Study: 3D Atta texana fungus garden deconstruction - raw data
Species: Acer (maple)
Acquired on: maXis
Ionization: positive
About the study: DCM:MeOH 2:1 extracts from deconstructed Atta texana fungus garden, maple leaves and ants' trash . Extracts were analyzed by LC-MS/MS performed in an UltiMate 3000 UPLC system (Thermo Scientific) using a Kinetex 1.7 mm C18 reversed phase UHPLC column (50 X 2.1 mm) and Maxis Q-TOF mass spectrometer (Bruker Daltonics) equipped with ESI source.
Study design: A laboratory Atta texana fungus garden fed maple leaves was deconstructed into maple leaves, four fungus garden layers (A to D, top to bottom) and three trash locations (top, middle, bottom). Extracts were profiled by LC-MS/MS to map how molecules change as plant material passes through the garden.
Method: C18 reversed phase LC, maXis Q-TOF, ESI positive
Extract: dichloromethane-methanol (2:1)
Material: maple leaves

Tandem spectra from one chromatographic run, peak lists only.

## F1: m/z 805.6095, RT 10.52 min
{201.165, 56}
{234.147, 40}
{301.182, 40}
{495.224, 54}
{517.375, 41}
{632.458, 60}
{785.578, 49}
{803.582, 163}
{805.608, 1000}

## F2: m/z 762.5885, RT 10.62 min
{131.087, 73}
{147.120, 65}
{151.073, 102}
{164.007, 102}
{167.053, 57}
{177.000, 87}
{195.002, 1000}
{217.132, 71}
{240.160, 84}
{262.144, 69}
{308.144, 72}
{351.232, 68}
{352.136, 74}
{357.268, 57}
{363.240, 67}
{368.206, 58}
{375.270, 56}
{382.230, 96}
{418.250, 61}
{428.235, 59}
{447.258, 69}
{492.337, 77}
{494.362, 85}
{520.331, 66}
{539.331, 69}
{544.436, 61}
{571.422, 56}
{571.466, 92}
{572.464, 123}
{593.449, 148}
{604.463, 115}
{606.481, 103}
{634.419, 55}
{650.475, 300}
{651.465, 178}
{762.585, 623}

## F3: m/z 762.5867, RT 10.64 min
{105.069, 87}
{109.062, 60}
{113.055, 74}
{121.099, 62}
{135.117, 65}
{137.124, 66}
{147.121, 71}
{149.135, 59}
{151.072, 113}
{181.123, 81}
{195.003, 939}
{201.166, 61}
{241.204, 73}
{260.132, 184}
{262.143, 149}
{288.125, 62}
{316.119, 66}
{380.206, 98}
{408.208, 148}
{426.222, 84}
{477.348, 87}
{494.346, 262}
{495.353, 91}
{520.316, 61}
{538.334, 136}
{539.352, 66}
{571.470, 188}
{572.483, 124}
{593.457, 125}
{599.503, 60}
{604.450, 84}
{606.468, 63}
{650.461, 367}
{651.463, 188}
{652.468, 112}
{762.587, 1000}

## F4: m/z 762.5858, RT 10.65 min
{163.147, 48}
{164.008, 56}
{173.156, 37}
{179.106, 36}
{195.004, 1000}
{260.130, 62}
{262.148, 45}
{311.264, 39}
{317.125, 35}
{335.257, 36}
{336.221, 38}
{380.216, 61}
{390.192, 45}
{393.290, 50}
{408.201, 53}
{426.218, 117}
{459.243, 38}
{492.329, 65}
{493.338, 57}
{494.344, 48}
{511.233, 50}
{520.319, 71}
{538.333, 123}
{539.350, 43}
{571.468, 74}
{572.468, 47}
{573.498, 45}
{593.451, 82}
{605.456, 36}
{606.465, 98}
{607.472, 50}
{611.462, 46}
{650.462, 234}
{651.459, 83}
{652.459, 46}
{762.588, 598}

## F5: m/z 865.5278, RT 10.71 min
{237.079, 260}
{238.082, 114}
{239.078, 130}
{311.104, 44}
{311.287, 31}
{533.250, 536}
{534.256, 191}
{535.249, 35}
{592.265, 315}
{593.274, 1000}
{594.280, 242}
{595.278, 44}
{863.480, 39}
{865.523, 514}

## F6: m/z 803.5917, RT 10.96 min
{98.102, 49}
{139.071, 44}
{145.100, 53}
{149.061, 44}
{184.073, 73}
{187.036, 1000}
{188.038, 120}
{223.058, 46}
{245.048, 44}
{271.065, 42}
{278.142, 50}
{360.160, 42}
{432.954, 42}
{476.328, 50}
{619.490, 53}
{630.234, 55}
{639.547, 702}
{640.549, 334}
{801.558, 48}
{803.595, 451}

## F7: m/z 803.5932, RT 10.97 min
{184.066, 47}
{187.036, 1000}
{188.043, 66}
{205.046, 46}
{215.183, 61}
{218.043, 65}
{228.057, 58}
{229.073, 77}
{253.075, 51}
{263.203, 61}
{278.138, 51}
{283.054, 46}
{304.124, 74}
{639.550, 840}
{640.536, 294}
{727.424, 46}
{731.536, 45}
{744.450, 48}
{803.596, 635}

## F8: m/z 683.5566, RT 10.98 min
{117.955, 53}
{133.102, 55}
{151.076, 55}
{167.057, 51}
{173.024, 59}
{211.128, 45}
{278.253, 59}
{297.082, 47}
{306.181, 50}
{358.030, 49}
{359.029, 106}
{373.233, 53}
{373.303, 55}
{405.264, 1000}
{406.266, 171}
{425.409, 47}
{583.486, 53}
{681.564, 96}
{683.547, 131}

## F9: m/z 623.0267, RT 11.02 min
{125.994, 154}
{204.972, 136}
{244.932, 86}
{245.998, 69}
{248.981, 73}
{254.923, 62}
{267.943, 85}
{270.920, 90}
{274.926, 73}
{289.943, 73}
{290.013, 64}
{291.945, 73}
{301.140, 95}
{316.954, 68}
{331.951, 219}
{353.954, 107}
{354.930, 70}
{393.966, 225}
{395.975, 62}
{396.951, 72}
{413.976, 158}
{414.971, 70}
{415.971, 102}
{416.974, 91}
{455.991, 270}
{457.972, 92}
{475.985, 161}
{477.991, 273}
{539.903, 62}
{540.006, 1000}
{541.016, 120}
{558.021, 163}
{559.012, 78}
{560.011, 75}
{621.428, 83}
{623.032, 707}

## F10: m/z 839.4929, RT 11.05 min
{151.072, 54}
{335.273, 53}
{348.132, 140}
{355.068, 58}
{376.273, 84}
{555.352, 65}
{583.251, 283}
{584.251, 75}
{615.506, 143}
{839.483, 1000}

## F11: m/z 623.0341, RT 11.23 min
{103.059, 285}
{125.986, 192}
{291.950, 205}
{331.958, 272}
{333.952, 189}
{351.956, 222}
{352.023, 179}
{391.974, 265}
{413.970, 232}
{455.996, 291}
{475.993, 490}
{478.991, 179}
{540.000, 1000}
{623.038, 682}

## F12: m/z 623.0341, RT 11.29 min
{186.966, 160}
{204.975, 185}
{288.931, 197}
{290.927, 174}
{375.965, 157}
{393.968, 285}
{395.959, 171}
{413.971, 182}
{415.948, 202}
{436.003, 185}
{455.997, 251}
{476.000, 371}
{477.986, 382}
{540.005, 687}
{558.014, 376}
{582.020, 165}
{623.026, 1000}

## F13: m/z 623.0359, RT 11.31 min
{127.984, 108}
{151.108, 104}
{161.130, 110}
{191.013, 164}
{224.983, 138}
{248.912, 125}
{250.916, 104}
{267.947, 101}
{291.932, 121}
{292.917, 110}
{293.177, 108}
{315.987, 101}
{329.952, 121}
{351.958, 199}
{372.960, 160}
{393.969, 164}
{395.979, 319}
{413.976, 250}
{415.964, 190}
{455.994, 380}
{475.996, 304}
{476.992, 179}
{477.996, 356}
{478.982, 140}
{539.753, 127}
{540.003, 997}
{558.025, 190}
{623.038, 1000}

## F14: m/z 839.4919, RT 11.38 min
{101.072, 92}
{109.101, 51}
{225.045, 51}
{231.183, 65}
{250.251, 59}
{256.217, 51}
{262.253, 340}
{270.980, 101}
{285.005, 76}
{287.007, 50}
{339.301, 76}
{353.269, 62}
{355.062, 65}
{356.076, 66}
{356.285, 62}
{562.276, 51}
{563.250, 58}
{583.248, 245}
{584.261, 61}
{585.269, 74}
{613.483, 110}
{617.509, 115}
{643.616, 60}
{714.956, 57}
{761.617, 61}
{837.685, 50}
{839.497, 1000}

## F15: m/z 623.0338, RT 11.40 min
{99.079, 106}
{125.995, 74}
{167.060, 172}
{204.974, 102}
{229.919, 104}
{239.121, 93}
{246.933, 176}
{248.979, 76}
{265.951, 82}
{276.174, 76}
{290.923, 89}
{300.290, 181}
{310.019, 87}
{327.338, 70}
{329.959, 94}
{331.952, 106}
{332.939, 106}
{352.936, 121}
{372.972, 136}
{373.967, 125}
{393.970, 182}
{395.963, 80}
{413.974, 151}
{415.971, 214}
{455.990, 220}
{457.981, 90}
{475.984, 186}
{477.986, 856}
{478.974, 106}
{493.998, 73}
{540.005, 913}
{558.015, 336}
{560.049, 69}
{619.431, 90}
{621.406, 194}
{623.034, 1000}

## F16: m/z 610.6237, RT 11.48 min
{281.295, 155}
{282.278, 1000}
{283.281, 159}
{299.306, 312}
{300.310, 79}
{309.328, 159}
{310.309, 821}
{311.314, 214}
{327.339, 250}
{328.343, 34}
{565.565, 70}
{566.570, 56}

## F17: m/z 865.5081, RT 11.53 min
{124.093, 86}
{212.073, 59}
{301.207, 70}
{327.224, 55}
{329.028, 77}
{353.262, 67}
{533.254, 61}
{583.261, 97}
{586.266, 97}
{590.501, 59}
{591.498, 202}
{592.501, 130}
{593.490, 76}
{609.227, 60}
{609.278, 177}
{610.262, 102}
{817.510, 80}
{818.516, 84}
{862.652, 69}
{863.492, 81}
{865.504, 1000}

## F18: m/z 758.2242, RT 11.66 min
{110.105, 64}
{149.044, 131}
{167.056, 577}
{168.064, 69}
{225.047, 368}
{230.204, 68}
{239.096, 314}
{241.090, 117}
{247.244, 64}
{261.222, 86}
{281.047, 116}
{283.147, 70}
{285.007, 62}
{286.005, 79}
{299.060, 1000}
{300.065, 122}
{301.057, 210}
{341.026, 71}
{344.009, 74}
{344.975, 102}
{355.073, 165}
{356.077, 70}
{357.066, 144}
{359.029, 642}
{360.029, 233}
{415.043, 213}
{416.041, 135}
{417.026, 110}
{419.997, 90}
{429.091, 242}
{430.080, 109}
{445.136, 70}
{496.362, 77}
{505.110, 64}
{571.478, 167}
{573.501, 71}

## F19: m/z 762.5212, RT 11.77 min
{109.104, 36}
{135.116, 37}
{163.145, 30}
{176.996, 36}
{195.003, 1000}
{196.009, 44}
{571.475, 160}
{572.476, 44}
{573.489, 117}
{593.454, 67}

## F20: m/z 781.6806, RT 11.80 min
{97.064, 49}
{97.105, 72}
{105.073, 54}
{107.084, 42}
{111.121, 73}
{112.117, 47}
{124.122, 51}
{124.997, 44}
{133.100, 41}
{163.148, 88}
{171.007, 42}
{173.138, 72}
{174.137, 55}
{175.153, 41}
{184.073, 1000}
{185.078, 125}
{187.147, 121}
{189.161, 63}
{191.181, 45}
{199.155, 47}
{203.104, 41}
{211.150, 54}
{217.155, 43}
{217.187, 43}
{219.167, 43}
{223.147, 54}
{325.289, 48}
{681.631, 41}
{744.669, 41}

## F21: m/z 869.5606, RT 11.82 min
{227.199, 36}
{460.228, 65}
{493.277, 38}
{533.253, 491}
{534.259, 243}
{535.255, 80}
{536.267, 43}
{583.258, 48}
{587.492, 36}
{592.272, 408}
{593.275, 1000}
{594.286, 467}
{595.286, 126}
{609.256, 94}
{609.299, 51}
{865.490, 40}
{866.504, 100}
{867.558, 37}
{869.563, 780}

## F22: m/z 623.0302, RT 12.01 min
{125.994, 151}
{135.117, 136}
{186.965, 129}
{204.976, 136}
{269.937, 95}
{288.987, 115}
{290.931, 129}
{292.925, 140}
{331.949, 151}
{351.960, 176}
{353.952, 138}
{393.971, 297}
{413.975, 292}
{415.969, 229}
{416.968, 265}
{457.976, 108}
{475.991, 237}
{477.993, 708}
{540.006, 975}
{541.008, 97}
{558.019, 358}
{602.037, 158}
{620.399, 129}
{621.429, 211}
{623.033, 1000}

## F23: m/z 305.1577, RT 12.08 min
{99.078, 93}
{111.069, 53}
{134.110, 75}
{174.149, 54}
{212.231, 79}
{212.253, 50}
{303.168, 65}
{305.159, 1000}

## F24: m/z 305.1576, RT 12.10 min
{107.087, 42}
{133.075, 50}
{157.134, 33}
{213.088, 39}
{218.157, 30}
{223.157, 49}
{247.168, 32}
{303.143, 112}
{305.156, 1000}

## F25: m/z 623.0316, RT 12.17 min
{204.974, 37}
{287.949, 42}
{289.943, 55}
{290.929, 39}
{291.937, 49}
{309.948, 38}
{311.951, 37}
{329.959, 37}
{331.956, 83}
{333.948, 40}
{351.958, 81}
{353.953, 38}
{373.965, 40}
{393.970, 198}
{413.973, 111}
{415.972, 113}
{455.988, 208}
{457.984, 66}
{475.993, 206}
{477.990, 404}
{540.006, 1000}
{541.011, 137}
{558.016, 317}
{623.032, 997}

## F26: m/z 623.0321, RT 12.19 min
{245.938, 49}
{247.930, 45}
{248.982, 36}
{269.940, 37}
{289.943, 95}
{290.929, 54}
{291.940, 60}
{329.960, 46}
{331.955, 126}
{333.955, 44}
{349.965, 36}
{351.961, 82}
{352.943, 36}
{353.958, 43}
{393.971, 244}
{395.967, 46}
{413.976, 152}
{415.974, 136}
{455.987, 227}
{457.987, 57}
{475.995, 190}
{477.990, 443}
{478.988, 42}
{540.005, 965}
{541.010, 121}
{558.017, 333}
{623.032, 1000}

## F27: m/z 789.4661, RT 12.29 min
{184.074, 83}
{195.001, 82}
{198.974, 1000}
{216.985, 123}
{301.211, 41}
{323.196, 88}
{489.254, 61}
{511.242, 98}
{533.231, 32}
{573.488, 31}
{787.448, 58}
{789.461, 731}

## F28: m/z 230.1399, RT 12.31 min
{107.059, 180}
{108.066, 58}
{124.087, 385}
{125.093, 22}
{147.087, 17}
{148.088, 287}
{149.081, 174}
{160.080, 27}
{162.100, 18}
{165.074, 19}
{170.072, 31}
{172.088, 69}
{173.081, 27}
{173.111, 22}
{176.099, 22}
{182.933, 20}
{188.084, 18}
{189.112, 160}
{212.124, 17}
{213.116, 64}
{228.151, 17}
{230.138, 1000}

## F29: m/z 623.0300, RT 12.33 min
{267.942, 52}
{269.941, 40}
{287.945, 44}
{289.944, 87}
{290.933, 53}
{291.940, 59}
{292.921, 54}
{331.952, 124}
{351.957, 93}
{353.954, 61}
{373.964, 49}
{393.969, 249}
{395.966, 53}
{413.978, 143}
{415.971, 154}
{455.986, 137}
{457.986, 84}
{475.991, 169}
{476.994, 39}
{477.989, 335}
{478.988, 50}
{540.004, 1000}
{541.010, 133}
{558.016, 265}
{623.031, 905}

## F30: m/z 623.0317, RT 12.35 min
{125.992, 36}
{204.973, 34}
{269.938, 46}
{287.947, 40}
{289.943, 80}
{291.939, 60}
{329.955, 35}
{331.955, 104}
{333.952, 47}
{349.965, 45}
{351.958, 94}
{353.953, 48}
{371.972, 32}
{373.966, 44}
{393.969, 212}
{395.967, 33}
{411.982, 45}
{413.977, 122}
{415.972, 109}
{455.987, 166}
{475.992, 196}
{477.988, 389}
{478.991, 61}
{540.005, 885}
{541.007, 123}
{542.004, 31}
{558.015, 248}
{559.021, 54}
{623.031, 1000}

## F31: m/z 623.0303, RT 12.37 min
{245.937, 46}
{247.931, 37}
{269.936, 36}
{274.930, 35}
{287.949, 32}
{289.945, 69}
{290.927, 63}
{291.942, 45}
{311.946, 33}
{329.959, 42}
{331.953, 136}
{332.938, 30}
{333.947, 36}
{351.957, 68}
{352.943, 40}
{353.958, 62}
{354.941, 37}
{373.966, 38}
{391.977, 31}
{393.970, 168}
{395.970, 42}
{413.979, 151}
{415.972, 119}
{416.963, 47}
{455.985, 177}
{457.984, 55}
{475.995, 163}
{477.989, 368}
{478.991, 52}
{494.003, 35}
{540.007, 1000}
{541.011, 97}
{558.017, 306}
{559.020, 68}
{623.032, 943}

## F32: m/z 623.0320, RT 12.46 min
{289.942, 82}
{290.928, 45}
{291.938, 44}
{329.958, 40}
{331.953, 105}
{351.958, 84}
{353.952, 47}
{373.965, 43}
{391.977, 42}
{393.970, 223}
{395.965, 57}
{413.975, 128}
{415.974, 134}
{455.985, 211}
{457.984, 89}
{475.993, 232}
{477.988, 330}
{478.985, 41}
{540.004, 987}
{541.007, 125}
{558.015, 298}
{559.019, 41}
{623.030, 1000}

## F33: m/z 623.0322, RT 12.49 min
{269.938, 35}
{287.945, 58}
{289.942, 59}
{290.926, 39}
{291.939, 52}
{331.954, 100}
{333.947, 55}
{351.962, 49}
{352.947, 34}
{353.954, 40}
{373.966, 35}
{393.970, 250}
{413.976, 133}
{415.973, 151}
{455.986, 196}
{457.982, 57}
{475.994, 216}
{477.989, 378}
{478.991, 50}
{540.006, 983}
{541.009, 104}
{558.016, 332}
{623.031, 1000}

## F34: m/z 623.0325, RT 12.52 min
{287.948, 42}
{289.943, 71}
{290.928, 35}
{291.939, 42}
{331.953, 107}
{333.948, 37}
{351.961, 73}
{353.955, 38}
{373.964, 41}
{393.970, 209}
{395.966, 41}
{411.980, 37}
{413.976, 147}
{415.971, 124}
{416.960, 36}
{455.988, 185}
{457.984, 59}
{475.993, 235}
{477.989, 387}
{478.985, 55}
{540.005, 1000}
{541.009, 118}
{558.015, 299}
{559.019, 36}
{623.031, 967}

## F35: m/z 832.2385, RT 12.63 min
{167.056, 308}
{221.086, 131}
{225.042, 251}
{226.047, 52}
{239.094, 752}
{240.098, 159}
{266.912, 53}
{281.051, 151}
{284.921, 48}
{285.010, 140}
{295.102, 76}
{299.062, 626}
{300.065, 185}
{301.058, 143}
{303.017, 64}
{344.982, 123}
{345.978, 74}
{355.071, 1000}
{356.069, 282}
{357.072, 108}
{359.027, 290}
{360.027, 107}
{361.025, 118}
{373.084, 83}
{374.087, 44}
{415.040, 241}
{416.042, 103}
{418.996, 117}
{429.089, 207}
{430.087, 95}
{431.083, 67}
{489.058, 70}
{503.105, 89}
{504.114, 44}
{573.487, 79}
{622.024, 51}

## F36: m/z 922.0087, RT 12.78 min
{111.066, 59}
{178.982, 56}
{238.904, 71}
{249.963, 65}
{266.916, 49}
{270.980, 46}
{280.890, 48}
{281.092, 46}
{286.885, 61}
{293.979, 50}
{299.068, 52}
{301.134, 51}
{302.114, 58}
{305.899, 56}
{355.062, 57}
{405.702, 54}
{539.982, 56}
{558.022, 54}
{602.017, 49}
{611.835, 46}
{622.036, 197}
{630.164, 49}
{655.013, 57}
{676.214, 79}
{693.368, 51}
{705.982, 60}
{718.946, 47}
{734.876, 49}
{735.642, 65}
{772.030, 62}
{783.624, 52}
{788.609, 46}
{858.103, 63}
{880.950, 50}
{886.572, 54}
{922.008, 1000}

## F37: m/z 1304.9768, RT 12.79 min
{211.957, 81}
{246.865, 77}
{319.300, 78}
{504.723, 48}
{513.052, 53}
{600.680, 68}
{601.385, 66}
{622.038, 170}
{683.940, 132}
{683.971, 174}
{684.939, 71}
{685.969, 59}
{701.961, 1000}
{702.963, 74}
{702.998, 91}
{703.965, 396}
{704.963, 50}
{705.022, 56}
{711.965, 106}
{724.977, 67}
{725.004, 74}
{898.051, 56}
{912.521, 54}
{942.324, 52}
{969.871, 56}
{1137.461, 56}
{1158.528, 61}
{1304.966, 199}

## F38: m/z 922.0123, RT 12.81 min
{153.014, 60}
{174.902, 69}
{250.943, 58}
{281.061, 95}
{303.158, 61}
{304.997, 72}
{355.056, 57}
{605.019, 60}
{613.108, 101}
{622.021, 132}
{623.015, 72}
{644.714, 74}
{653.060, 55}
{689.935, 54}
{691.506, 81}
{705.979, 77}
{736.968, 64}
{757.531, 67}
{774.106, 67}
{779.210, 58}
{807.872, 55}
{840.677, 52}
{847.480, 68}
{922.009, 1000}

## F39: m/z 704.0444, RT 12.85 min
{223.074, 44}
{227.074, 46}
{267.090, 47}
{282.906, 44}
{303.303, 53}
{307.960, 63}
{335.172, 54}
{359.027, 65}
{393.837, 53}
{410.887, 49}
{463.726, 49}
{483.840, 58}
{485.902, 51}
{510.925, 55}
{530.861, 47}
{576.770, 44}
{576.891, 64}
{584.466, 65}
{599.702, 49}
{602.039, 100}
{621.174, 68}
{622.026, 156}
{644.012, 1000}
{645.008, 155}
{651.993, 65}
{685.978, 93}

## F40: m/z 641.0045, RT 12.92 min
{318.001, 414}
{361.826, 302}
{441.031, 302}
{454.767, 251}
{459.245, 340}
{466.708, 270}
{490.819, 363}
{501.402, 251}
{515.436, 312}
{516.745, 344}
{596.790, 279}
{602.016, 1000}
{622.033, 246}
{641.004, 400}
